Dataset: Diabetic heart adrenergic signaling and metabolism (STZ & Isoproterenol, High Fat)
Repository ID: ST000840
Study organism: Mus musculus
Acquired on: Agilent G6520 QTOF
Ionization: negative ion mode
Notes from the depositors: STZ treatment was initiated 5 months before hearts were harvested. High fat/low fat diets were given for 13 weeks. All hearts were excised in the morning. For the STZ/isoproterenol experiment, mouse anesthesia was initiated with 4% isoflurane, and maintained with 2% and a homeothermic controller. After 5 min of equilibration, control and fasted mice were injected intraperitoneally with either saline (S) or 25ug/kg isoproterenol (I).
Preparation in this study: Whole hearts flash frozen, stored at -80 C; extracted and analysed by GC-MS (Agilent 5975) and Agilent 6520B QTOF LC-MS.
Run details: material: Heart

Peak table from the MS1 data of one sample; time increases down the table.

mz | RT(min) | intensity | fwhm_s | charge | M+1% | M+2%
845.603 | 28.39 | 7.4e2 | 14 | - | - | -
177.041 | 28.39 | 6.8e2 | 7 | - | - | -
192.070 | 28.39 | 5.9e2 | 46 | - | - | -
444.253 | 28.41 | 5.7e2 | 12 | - | - | -
330.976 | 28.43 | 8.2e2 | 38 | - | - | -
445.230 | 28.43 | 7.6e2 | 8 | - | - | -
380.907 | 28.43 | 6.5e2 | 34 | - | - | -
332.917 | 28.43 | 6.3e2 | 39 | - | - | -
938.998 | 28.44 | 1.0e3 | 367 | - | - | -
693.973 | 28.44 | 8.9e2 | 47 | - | - | -
1159.994 | 28.46 | 1.0e3 | 40 | - | - | -
260.918 | 28.46 | 9.6e2 | 7 | - | - | -
430.978 | 28.46 | 9.2e2 | 7 | - | - | -
202.055 | 28.46 | 5.7e2 | 14 | - | - | -
461.280 | 28.48 | 1.1e3 | 21 | - | - | -
284.265 | 28.48 | 8.1e2 | 10 | - | - | -
369.243 | 28.48 | 8.0e2 | 40 | - | - | -
276.934 | 28.48 | 6.4e2 | 12 | - | - | -
473.282 | 28.48 | 6.3e2 | 47 | - | - | -
607.378 | 28.48 | 5.9e2 | 12 | - | - | -
442.138 | 28.48 | 5.9e2 | 14 | - | - | -
249.030 | 28.48 | 5.8e2 | 8 | - | - | -
1122.020 | 28.53 | 9.8e2 | 127 | - | - | -
369.245 | 28.53 | 9.6e2 | 9 | - | - | -
447.276 | 28.53 | 7.1e2 | 18 | - | - | -
260.922 | 28.54 | 9.4e2 | 12 | - | - | -
196.908 | 28.56 | 1.2e3 | 13 | - | - | -
443.129 | 28.56 | 1.1e3 | 15 | - | - | -
313.907 | 28.56 | 6.7e2 | 18 | - | - | -
1010.009 | 28.56 | 6.3e2 | 23 | - | - | -
274.881 | 28.58 | 1.0e3 | 11 | - | - | -
416.267 | 28.58 | 6.9e2 | 41 | - | - | -
199.172 | 28.58 | 6.0e2 | 7 | - | - | -
430.978 | 28.59 | 1.0e3 | 53 | - | - | -
273.884 | 28.59 | 9.2e2 | 14 | - | - | -
828.999 | 28.59 | 8.9e2 | 10 | - | - | -
318.885 | 28.59 | 8.5e2 | 42 | - | - | -
293.179 | 28.59 | 8.0e2 | 36 | - | - | -
157.124 | 28.59 | 7.4e2 | 70 | - | - | -
501.264 | 28.59 | 6.0e2 | 10 | - | - | -
380.972 | 28.61 | 7.9e2 | 8 | - | - | -
335.908 | 28.61 | 6.5e2 | 10 | - | - | -
330.918 | 28.63 | 1.1e3 | 12 | - | - | -
214.916 | 28.63 | 9.4e2 | 17 | - | - | -
284.269 | 28.63 | 9.3e2 | 33 | - | - | -
406.164 | 28.64 | 1.1e3 | 8 | - | - | -
285.098 | 28.66 | 9.7e2 | 47 | - | - | -
202.054 | 28.66 | 6.3e2 | 25 | - | - | -
230.985 | 28.66 | 6.2e2 | 18 | - | - | -
276.929 | 28.68 | 6.2e2 | 9 | - | - | -
330.981 | 28.69 | 7.7e2 | 13 | - | - | -
889.962 | 28.69 | 7.5e2 | 89 | - | - | -
271.101 | 28.69 | 7.2e2 | 22 | - | - | -
442.135 | 28.69 | 6.4e2 | 23 | - | - | -
465.136 | 28.73 | 9.5e2 | 8 | - | - | -
310.903 | 28.73 | 7.3e2 | 53 | - | - | -
487.289 | 28.74 | 8.5e2 | 15 | - | - | -
280.985 | 28.74 | 7.3e2 | 29 | - | - | -
138.941 | 28.74 | 6.6e2 | 41 | - | - | -
287.911 | 28.76 | 6.6e2 | 13 | - | - | -
396.864 | 28.78 | 1.1e3 | 74 | - | - | -
938.992 | 28.78 | 8.8e2 | 7 | - | - | -
695.178 | 28.78 | 8.4e2 | 41 | - | - | -
337.900 | 28.79 | 9.4e2 | 44 | - | - | -
440.874 | 28.79 | 5.7e2 | 24 | - | - | -
432.266 | 28.81 | 7.2e2 | 39 | - | - | -
249.036 | 28.81 | 6.7e2 | 21 | - | - | -
660.203 | 28.86 | 1.0e3 | 37 | - | - | -
325.184 | 28.86 | 9.3e2 | 19 | - | - | -
325.024 | 28.86 | 8.4e2 | 16 | - | - | -
313.913 | 28.87 | 5.9e2 | 6 | - | - | -
449.290 | 28.87 | 5.8e2 | 11 | - | - | -
390.304 | 28.89 | 1.0e3 | 7 | - | - | -
274.883 | 28.89 | 9.9e2 | 15 | - | - | -
214.915 | 28.91 | 1.1e3 | 71 | - | - | -
242.961 | 28.91 | 6.5e2 | 20 | - | - | -
447.276 | 28.91 | 6.3e2 | 9 | - | - | -
280.980 | 28.92 | 7.4e2 | 18 | - | - | -
440.867 | 28.92 | 5.7e2 | 13 | - | - | -
232.999 | 28.94 | 1.1e3 | 5 | - | - | -
292.890 | 28.94 | 1.1e3 | 14 | - | - | -
724.506 | 28.94 | 8.5e2 | 10 | - | - | -
442.140 | 28.94 | 6.3e2 | 13 | - | - | -
461.269 | 28.97 | 7.7e2 | 9 | - | - | -
423.224 | 28.97 | 6.1e2 | 9 | - | - | -
380.977 | 28.99 | 1.1e3 | 83 | - | - | -
314.906 | 29.01 | 8.8e2 | 74 | - | - | -
285.102 | 29.01 | 8.0e2 | 10 | - | - | -
443.134 | 29.02 | 1.1e3 | 34 | - | - | -
273.883 | 29.02 | 1.0e3 | 57 | - | - | -
318.883 | 29.04 | 8.1e2 | 12 | - | - | -
489.266 | 29.04 | 5.7e2 | 5 | - | - | -
285.096 | 29.07 | 9.6e2 | 9 | - | - | -
273.886 | 29.07 | 9.5e2 | 21 | - | - | -
256.238 | 29.07 | 8.8e2 | 19 | - | - | -
274.882 | 29.07 | 8.1e2 | 69 | - | - | -
700.498 | 29.07 | 6.9e2 | 57 | - | - | -
318.154 | 29.07 | 5.7e2 | 11 | - | - | -
337.896 | 29.12 | 7.6e2 | 8 | - | - | -
380.905 | 29.14 | 7.1e2 | 43 | - | - | -
233.046 | 29.16 | 1.1e3 | 41 | - | - | -
157.123 | 29.16 | 7.2e2 | 23 | - | - | -
461.281 | 29.16 | 6.2e2 | 57 | - | - | -
202.055 | 29.17 | 6.7e2 | 21 | - | - | -
993.954 | 29.17 | 5.8e2 | 38 | - | - | -
358.882 | 29.17 | 5.7e2 | 15 | - | - | -
136.892 | 29.19 | 1.2e3 | 45 | - | - | -
293.182 | 29.21 | 9.9e2 | 6 | - | - | -
249.034 | 29.21 | 5.9e2 | 8 | - | - | -
318.887 | 29.22 | 8.0e2 | 10 | - | - | -
461.290 | 29.22 | 7.1e2 | 6 | - | - | -
287.913 | 29.22 | 6.8e2 | 53 | - | - | -
473.280 | 29.22 | 6.3e2 | 11 | - | - | -
325.028 | 29.24 | 9.6e2 | 10 | - | - | -
700.499 | 29.24 | 6.6e2 | 20 | - | - | -
966.007 | 29.24 | 6.5e2 | 14 | - | - | -
691.977 | 29.24 | 6.5e2 | 59 | - | - | -
330.977 | 29.26 | 1.0e3 | 29 | - | - | -
285.100 | 29.26 | 9.5e2 | 13 | - | - | -
177.042 | 29.27 | 1.1e3 | 12 | - | - | -
350.858 | 29.27 | 6.8e2 | 15 | - | - | -
111.002 | 29.27 | 6.6e2 | 48 | - | - | -
489.283 | 29.27 | 6.5e2 | 15 | - | - | -
440.876 | 29.27 | 6.2e2 | 13 | - | - | -
302.930 | 29.29 | 7.4e2 | 15 | - | - | -
307.192 | 29.29 | 6.2e2 | 6 | - | - | -
433.292 | 29.31 | 8.2e2 | 22 | - | - | -
256.240 | 29.31 | 6.8e2 | 11 | - | - | -
599.234 | 29.32 | 9.6e2 | 82 | 1 | 45 | -
293.180 | 29.34 | 1.0e3 | 52 | - | - | -
291.100 | 29.34 | 7.2e2 | 5 | - | - | -
350.863 | 29.36 | 6.9e2 | 9 | - | - | -
519.113 | 29.36 | 6.4e2 | 38 | - | - | -
249.041 | 29.36 | 6.2e2 | 12 | - | - | -
991.953 | 29.39 | 9.8e2 | 122 | - | - | -
367.241 | 29.39 | 7.1e2 | 13 | - | - | -
232.997 | 29.41 | 1.1e3 | 15 | - | - | -
284.269 | 29.41 | 6.5e2 | 17 | - | - | -
280.904 | 29.42 | 7.8e2 | 14 | - | - | -
197.958 | 29.46 | 6.4e2 | 58 | - | - | -
390.312 | 29.47 | 1.2e3 | 52 | - | - | -
310.901 | 29.49 | 6.4e2 | 19 | - | - | -
325.025 | 29.50 | 9.6e2 | 35 | - | - | -
830.287 | 29.50 | 7.7e2 | 25 | - | - | -
249.034 | 29.54 | 8.3e2 | 19 | - | - | -
358.881 | 29.54 | 6.6e2 | 51 | - | - | -
230.987 | 29.54 | 5.8e2 | 29 | - | - | -
316.884 | 29.55 | 1.1e3 | 104 | - | - | -
285.100 | 29.55 | 9.4e2 | 14 | - | - | -
337.899 | 29.55 | 7.5e2 | 73 | - | - | -
280.983 | 29.55 | 6.8e2 | 24 | - | - | -
195.032 | 29.55 | 6.0e2 | 13 | - | - | -
260.920 | 29.59 | 1.1e3 | 54 | - | - | -
335.907 | 29.59 | 7.7e2 | 6 | - | - | -
292.891 | 29.60 | 1.2e3 | 76 | - | - | -
174.955 | 29.60 | 1.0e3 | 59 | - | - | -
146.029 | 29.60 | 9.8e2 | 123 | - | - | -
291.096 | 29.60 | 8.4e2 | 35 | - | - | -
280.906 | 29.60 | 7.4e2 | 16 | - | - | -
302.931 | 29.60 | 6.6e2 | 9 | - | - | -
192.069 | 29.60 | 6.4e2 | 31 | - | - | -
339.198 | 29.62 | 6.3e2 | 33 | - | - | -
269.244 | 29.62 | 6.0e2 | 17 | - | - | -
318.881 | 29.65 | 8.1e2 | 21 | - | - | -
227.202 | 29.67 | 1.2e3 | 65 | - | - | -
155.949 | 29.67 | 8.3e2 | 6 | - | - | -
325.031 | 29.69 | 8.6e2 | 9 | - | - | -
256.237 | 29.70 | 8.4e2 | 38 | - | - | -
440.873 | 29.72 | 6.3e2 | 39 | - | - | -
260.921 | 29.74 | 1.2e3 | 47 | - | - | -
177.039 | 29.75 | 7.3e2 | 7 | - | - | -
430.975 | 29.77 | 9.8e2 | 62 | - | - | -
330.977 | 29.77 | 9.4e2 | 16 | - | - | -
271.100 | 29.77 | 6.0e2 | 12 | - | - | -
232.999 | 29.79 | 1.2e3 | 22 | - | - | -
367.243 | 29.79 | 8.2e2 | 11 | - | - | -
337.903 | 29.79 | 6.8e2 | 11 | - | - | -
138.940 | 29.79 | 6.7e2 | 47 | - | - | -
335.905 | 29.79 | 6.7e2 | 25 | - | - | -
332.912 | 29.79 | 6.4e2 | 32 | - | - | -
831.284 | 29.80 | 1.1e3 | 51 | - | - | -
302.929 | 29.80 | 7.3e2 | 20 | - | - | -
284.269 | 29.82 | 8.5e2 | 69 | - | - | -
1017.965 | 29.82 | 6.3e2 | 110 | - | - | -
396.864 | 29.84 | 1.0e3 | 60 | - | - | -
314.907 | 29.84 | 8.2e2 | 23 | - | - | -
202.056 | 29.84 | 5.9e2 | 32 | - | - | -
289.059 | 29.85 | 1.3e3 | 29 | - | - | -
406.160 | 29.85 | 1.2e3 | 91 | - | - | -
311.914 | 29.85 | 6.4e2 | 25 | - | - | -
259.924 | 29.87 | 1.2e3 | 8 | - | - | -
318.886 | 29.87 | 7.6e2 | 16 | - | - | -
280.983 | 29.87 | 6.7e2 | 14 | - | - | -
195.031 | 29.87 | 6.3e2 | 20 | - | - | -
480.973 | 29.90 | 7.6e2 | 43 | - | - | -
156.951 | 29.92 | 6.6e2 | 14 | - | - | -
832.286 | 29.92 | 5.9e2 | 10 | - | - | -
208.072 | 29.94 | 1.2e3 | 150 | - | - | -
645.445 | 29.94 | 6.1e2 | 10 | - | - | -
157.122 | 29.94 | 5.7e2 | 11 | - | - | -
422.232 | 29.95 | 1.1e3 | 93 | - | - | -
230.917 | 29.95 | 7.0e2 | 165 | - | - | -
256.235 | 29.97 | 8.1e2 | 15 | - | - | -
325.029 | 29.99 | 1.0e3 | 23 | - | - | -
241.218 | 29.99 | 8.7e2 | 67 | - | - | -
177.042 | 29.99 | 8.7e2 | 28 | - | - | -
197.808 | 29.99 | 7.4e2 | 17 | - | - | -
193.055 | 29.99 | 6.0e2 | 37 | - | - | -
700.500 | 30.00 | 1.0e3 | 150 | - | - | -
318.151 | 30.00 | 6.5e2 | 22 | - | - | -
487.286 | 30.02 | 6.6e2 | 20 | - | - | -
832.292 | 30.04 | 6.9e2 | 14 | - | - | -
146.029 | 30.05 | 9.5e2 | 10 | - | - | -
380.905 | 30.05 | 6.8e2 | 15 | - | - | -
311.172 | 30.07 | 9.9e2 | 26 | 1 | 25 | -
325.184 | 30.09 | 1.1e3 | 64 | - | - | -
645.451 | 30.09 | 6.5e2 | 12 | - | - | -
102.977 | 30.09 | 6.4e2 | 8 | - | - | -
338.895 | 30.09 | 6.2e2 | 27 | - | - | -
872.628 | 30.09 | 6.1e2 | 15 | - | - | -
248.974 | 30.10 | 1.2e3 | 47 | - | - | -
285.101 | 30.10 | 1.1e3 | 12 | - | - | -
330.976 | 30.10 | 8.2e2 | 22 | - | - | -
691.976 | 30.10 | 6.7e2 | 6 | - | - | -
209.069 | 30.10 | 6.2e2 | 22 | - | - | -
443.131 | 30.12 | 9.8e2 | 60 | - | - | -
380.974 | 30.12 | 8.1e2 | 6 | - | - | -
280.985 | 30.15 | 5.9e2 | 7 | - | - | -
674.485 | 30.17 | 1.3e3 | 284 | - | - | -
330.920 | 30.17 | 1.2e3 | 82 | - | - | -
227.202 | 30.17 | 9.9e2 | 56 | - | - | -
271.100 | 30.17 | 7.9e2 | 17 | - | - | -
192.911 | 30.18 | 6.5e2 | 74 | - | - | -
276.933 | 30.18 | 6.5e2 | 53 | - | - | -
247.046 | 30.20 | 1.3e3 | 5 | - | - | -
465.129 | 30.20 | 1.2e3 | 93 | - | - | -
332.272 | 30.20 | 1.1e3 | 97 | - | - | -
367.244 | 30.22 | 6.6e2 | 31 | - | - | -
157.125 | 30.23 | 6.0e2 | 23 | - | - | -
196.905 | 30.25 | 1.2e3 | 29 | - | - | -
249.031 | 30.25 | 6.2e2 | 8 | - | - | -
318.885 | 30.27 | 7.1e2 | 13 | - | - | -
256.237 | 30.28 | 7.3e2 | 8 | - | - | -
111.002 | 30.28 | 7.3e2 | 6 | - | - | -
325.027 | 30.32 | 8.6e2 | 11 | - | - | -
274.882 | 30.32 | 8.0e2 | 49 | - | - | -
480.971 | 30.33 | 8.1e2 | 46 | - | - | -
253.023 | 30.33 | 6.2e2 | 9 | - | - | -
442.136 | 30.35 | 7.6e2 | 79 | - | - | -
177.042 | 30.37 | 1.0e3 | 28 | - | - | -
350.859 | 30.37 | 6.2e2 | 15 | - | - | -
273.884 | 30.38 | 8.0e2 | 27 | - | - | -
157.121 | 30.38 | 6.2e2 | 9 | - | - | -
232.999 | 30.40 | 1.3e3 | 43 | - | - | -
469.945 | 30.40 | 6.5e2 | 21 | - | - | -
288.915 | 30.42 | 1.2e3 | 8 | - | - | -
335.904 | 30.42 | 5.9e2 | 16 | - | - | -
314.903 | 30.43 | 8.5e2 | 26 | - | - | -
280.986 | 30.43 | 7.0e2 | 18 | - | - | -
202.055 | 30.43 | 6.5e2 | 35 | - | - | -
487.286 | 30.43 | 5.9e2 | 16 | - | - | -
1122.017 | 30.45 | 8.4e2 | 33 | - | - | -
691.982 | 30.47 | 6.3e2 | 10 | - | - | -
519.112 | 30.47 | 6.1e2 | 21 | - | - | -
249.036 | 30.48 | 6.1e2 | 10 | - | - | -
316.883 | 30.50 | 1.0e3 | 35 | - | - | -
141.015 | 30.50 | 5.8e2 | 15 | - | - | -
230.986 | 30.52 | 7.2e2 | 13 | - | - | -
361.189 | 30.52 | 6.1e2 | 6 | - | - | -
846.619 | 30.53 | 6.4e2 | 12 | - | - | -
287.914 | 30.53 | 5.9e2 | 14 | - | - | -
392.292 | 30.55 | 1.0e3 | 98 | - | - | -
256.237 | 30.55 | 7.4e2 | 25 | - | - | -
465.138 | 30.57 | 9.4e2 | 10 | - | - | -
302.929 | 30.57 | 8.9e2 | 35 | - | - | -
280.908 | 30.57 | 6.9e2 | 13 | - | - | -
275.109 | 30.58 | 1.2e3 | 48 | - | - | -
314.907 | 30.60 | 7.3e2 | 15 | - | - | -
188.939 | 30.60 | 7.0e2 | 22 | - | - | -
288.911 | 30.62 | 1.2e3 | 17 | - | - | -
515.283 | 30.62 | 5.8e2 | 10 | - | - | -
285.098 | 30.65 | 1.1e3 | 30 | - | - | -
173.958 | 30.65 | 9.2e2 | 105 | - | - | -
280.905 | 30.65 | 6.9e2 | 8 | - | - | -
430.975 | 30.67 | 8.6e2 | 12 | - | - | -
157.124 | 30.67 | 6.4e2 | 19 | - | - | -
691.972 | 30.67 | 6.2e2 | 18 | - | - | -
171.138 | 30.67 | 6.0e2 | 9 | - | - | -
280.983 | 30.68 | 6.7e2 | 12 | - | - | -
302.927 | 30.68 | 6.3e2 | 14 | - | - | -
325.025 | 30.70 | 1.0e3 | 29 | - | - | -
396.866 | 30.72 | 7.8e2 | 12 | - | - | -
292.890 | 30.72 | 7.8e2 | 15 | - | - | -
332.915 | 30.72 | 6.1e2 | 31 | - | - | -
789.985 | 30.72 | 5.7e2 | 16 | - | - | -
380.977 | 30.73 | 9.2e2 | 46 | - | - | -
645.451 | 30.75 | 6.8e2 | 35 | - | - | -
155.948 | 30.75 | 6.7e2 | 65 | - | - | -
332.269 | 30.77 | 1.0e3 | 17 | - | - | -
291.096 | 30.77 | 8.2e2 | 20 | - | - | -
724.500 | 30.78 | 1.0e3 | 237 | - | - | -
241.219 | 30.78 | 7.2e2 | 7 | - | - | -
877.944 | 30.78 | 5.7e2 | 32 | - | - | -
442.138 | 30.80 | 7.8e2 | 26 | - | - | -
380.904 | 30.80 | 6.6e2 | 27 | - | - | -
358.881 | 30.80 | 6.1e2 | 43 | - | - | -
422.228 | 30.81 | 7.5e2 | 11 | - | - | -
487.277 | 30.81 | 6.7e2 | 25 | - | - | -
156.949 | 30.81 | 6.7e2 | 32 | - | - | -
271.100 | 30.83 | 1.0e3 | 42 | - | - | -
846.614 | 30.83 | 6.2e2 | 10 | - | - | -
406.160 | 30.86 | 1.2e3 | 67 | - | - | -
188.940 | 30.86 | 6.9e2 | 65 | - | - | -
430.980 | 30.86 | 6.3e2 | 7 | - | - | -
693.972 | 30.88 | 7.8e2 | 76 | - | - | -
256.237 | 30.90 | 8.1e2 | 15 | - | - | -
171.139 | 30.90 | 6.8e2 | 11 | - | - | -
889.962 | 30.90 | 6.3e2 | 93 | - | - | -
192.070 | 30.90 | 6.0e2 | 14 | - | - | -
443.134 | 30.91 | 1.2e3 | 73 | - | - | -
197.809 | 30.91 | 6.8e2 | 69 | - | - | -
214.915 | 30.95 | 9.1e2 | 100 | - | - | -
329.290 | 30.95 | 8.7e2 | 16 | - | - | -
233.046 | 30.96 | 1.3e3 | 11 | - | - | -
247.047 | 30.98 | 1.3e3 | 10 | - | - | -
227.203 | 31.00 | 6.6e2 | 7 | - | - | -
276.935 | 31.00 | 6.6e2 | 10 | - | - | -
241.220 | 31.00 | 6.0e2 | 11 | - | - | -
230.985 | 31.00 | 5.8e2 | 22 | - | - | -
291.089 | 31.01 | 7.8e2 | 10 | - | - | -
177.042 | 31.03 | 9.7e2 | 36 | - | - | -
1010.003 | 31.05 | 8.3e2 | 196 | - | - | -
335.902 | 31.05 | 6.4e2 | 61 | - | - | -
316.884 | 31.06 | 1.1e3 | 36 | - | - | -
330.977 | 31.06 | 8.2e2 | 24 | - | - | -
302.925 | 31.06 | 6.3e2 | 8 | - | - | -
285.099 | 31.08 | 1.1e3 | 45 | - | - | -
337.902 | 31.10 | 6.7e2 | 22 | - | - | -
872.629 | 31.10 | 6.4e2 | 71 | - | - | -
288.912 | 31.13 | 1.1e3 | 81 | - | - | -
318.882 | 31.13 | 8.6e2 | 29 | - | - | -
442.138 | 31.13 | 7.8e2 | 39 | - | - | -
380.972 | 31.13 | 7.1e2 | 12 | - | - | -
273.883 | 31.15 | 9.0e2 | 37 | - | - | -
430.975 | 31.15 | 7.9e2 | 19 | - | - | -
280.981 | 31.18 | 6.0e2 | 16 | - | - | -
647.465 | 31.21 | 1.2e3 | 252 | 1 | 33 | -
208.071 | 31.21 | 1.1e3 | 19 | - | - | -
174.955 | 31.21 | 7.5e2 | 8 | - | - | -
330.972 | 31.21 | 6.9e2 | 7 | - | - | -
293.180 | 31.21 | 6.7e2 | 50 | - | - | -
249.035 | 31.21 | 6.3e2 | 32 | - | - | -
332.271 | 31.26 | 9.6e2 | 102 | - | - | -
291.095 | 31.26 | 8.4e2 | 5 | - | - | -
311.167 | 31.26 | 7.5e2 | 25 | - | - | -
141.016 | 31.26 | 7.2e2 | 11 | - | - | -
292.892 | 31.26 | 5.7e2 | 18 | - | - | -
465.133 | 31.28 | 1.1e3 | 23 | - | - | -
423.233 | 31.28 | 6.3e2 | 32 | - | - | -
177.898 | 31.28 | 5.8e2 | 14 | - | - | -
289.063 | 31.30 | 1.3e3 | 11 | - | - | -
146.028 | 31.30 | 1.2e3 | 70 | - | - | -
196.906 | 31.30 | 1.2e3 | 76 | - | - | -
325.030 | 31.30 | 9.5e2 | 15 | - | - | -
157.124 | 31.30 | 6.5e2 | 33 | - | - | -
202.056 | 31.31 | 5.8e2 | 15 | - | - | -
210.932 | 31.33 | 1.2e3 | 33 | - | - | -
480.974 | 31.33 | 7.0e2 | 33 | - | - | -
241.218 | 31.33 | 7.0e2 | 27 | - | - | -
396.865 | 31.33 | 6.5e2 | 7 | - | - | -
273.885 | 31.35 | 7.3e2 | 36 | - | - | -
380.977 | 31.35 | 7.2e2 | 7 | - | - | -
406.160 | 31.36 | 1.1e3 | 15 | - | - | -
177.044 | 31.36 | 7.3e2 | 5 | - | - | -
380.905 | 31.36 | 6.3e2 | 5 | - | - | -
275.107 | 31.38 | 1.1e3 | 29 | - | - | -
318.885 | 31.40 | 7.8e2 | 23 | - | - | -
260.921 | 31.40 | 7.6e2 | 15 | - | - | -
233.923 | 31.41 | 1.1e3 | 16 | - | - | -
174.061 | 31.41 | 7.8e2 | 42 | - | - | -
325.026 | 31.43 | 1.1e3 | 23 | - | - | -
302.931 | 31.43 | 6.2e2 | 5 | - | - | -
292.890 | 31.44 | 6.9e2 | 29 | - | - | -
280.985 | 31.49 | 8.0e2 | 12 | - | - | -
230.989 | 31.51 | 6.4e2 | 11 | - | - | -
440.872 | 31.51 | 5.8e2 | 54 | - | - | -
430.976 | 31.53 | 8.4e2 | 62 | - | - | -
156.951 | 31.54 | 6.8e2 | 30 | - | - | -
135.895 | 31.54 | 5.9e2 | 25 | - | - | -
249.038 | 31.56 | 7.3e2 | 26 | - | - | -
918.622 | 31.56 | 6.6e2 | 171 | - | - | -
828.992 | 31.58 | 1.1e3 | 73 | - | - | -
380.904 | 31.58 | 6.7e2 | 28 | - | - | -
691.978 | 31.58 | 6.1e2 | 99 | - | - | -
271.101 | 31.59 | 8.5e2 | 32 | - | - | -
193.057 | 31.59 | 7.2e2 | 33 | - | - | -
325.187 | 31.59 | 6.9e2 | 27 | - | - | -
192.070 | 31.59 | 6.7e2 | 11 | - | - | -
230.985 | 31.59 | 5.7e2 | 10 | - | - | -
120.038 | 31.61 | 9.4e2 | 92 | - | - | -
